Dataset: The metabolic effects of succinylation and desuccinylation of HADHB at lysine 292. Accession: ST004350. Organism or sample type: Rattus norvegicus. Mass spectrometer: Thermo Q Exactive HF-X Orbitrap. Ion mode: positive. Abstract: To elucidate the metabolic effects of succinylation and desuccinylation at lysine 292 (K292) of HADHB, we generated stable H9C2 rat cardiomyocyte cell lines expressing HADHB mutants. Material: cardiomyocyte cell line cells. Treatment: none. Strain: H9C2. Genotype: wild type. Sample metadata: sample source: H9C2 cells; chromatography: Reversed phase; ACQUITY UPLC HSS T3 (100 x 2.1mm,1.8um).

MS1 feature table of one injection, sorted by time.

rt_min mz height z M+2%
3.37 170.1175 4.0e6 - -
3.37 338.6862 3.2e6 2 -
3.37 391.7194 2.6e6 2 -
3.37 530.7725 2.6e6 2 -
3.37 562.3060 1.6e6 - -
3.37 333.1887 1.4e6 - -
3.37 579.2833 1.2e6 - -
3.37 169.0857 1.2e6 - -
3.37 652.8626 1.1e6 - -
3.37 328.2335 9.6e5 - -
3.38 557.5692 5.4e6 2 -
3.38 719.4234 4.3e6 2 -
3.38 462.2456 4.1e6 - -
3.38 610.3145 2.9e6 3 -
3.38 381.1012 2.9e6 - -
3.38 391.9711 1.9e6 - -
3.38 615.9932 1.7e6 3 -
3.38 495.2380 1.7e6 - -
3.38 300.0898 1.6e6 - -
3.38 431.2230 1.5e6 - -
3.38 562.1425 1.4e6 - -
3.38 470.1581 1.4e6 - -
3.38 447.0564 1.4e6 - -
3.38 663.3329 1.3e6 - -
3.38 458.2606 1.2e6 - -
3.39 351.8637 4.3e6 3 -
3.39 169.1222 2.1e6 - -
3.39 610.6476 1.9e6 - -
3.39 613.3196 1.4e6 3 -
3.39 209.1159 1.2e6 - -
3.39 580.8161 1.0e6 - -
3.39 215.9797 9.9e5 - -
3.39 502.2571 9.3e5 - -
3.39 551.2978 9.2e5 - -
3.40 123.1169 3.3e6 - -
3.40 446.8566 2.9e6 - -
3.40 245.1864 1.6e6 - -
3.40 492.4615 1.2e6 - -
3.42 559.3201 5.0e6 2 -
3.42 525.2881 4.8e6 1 -
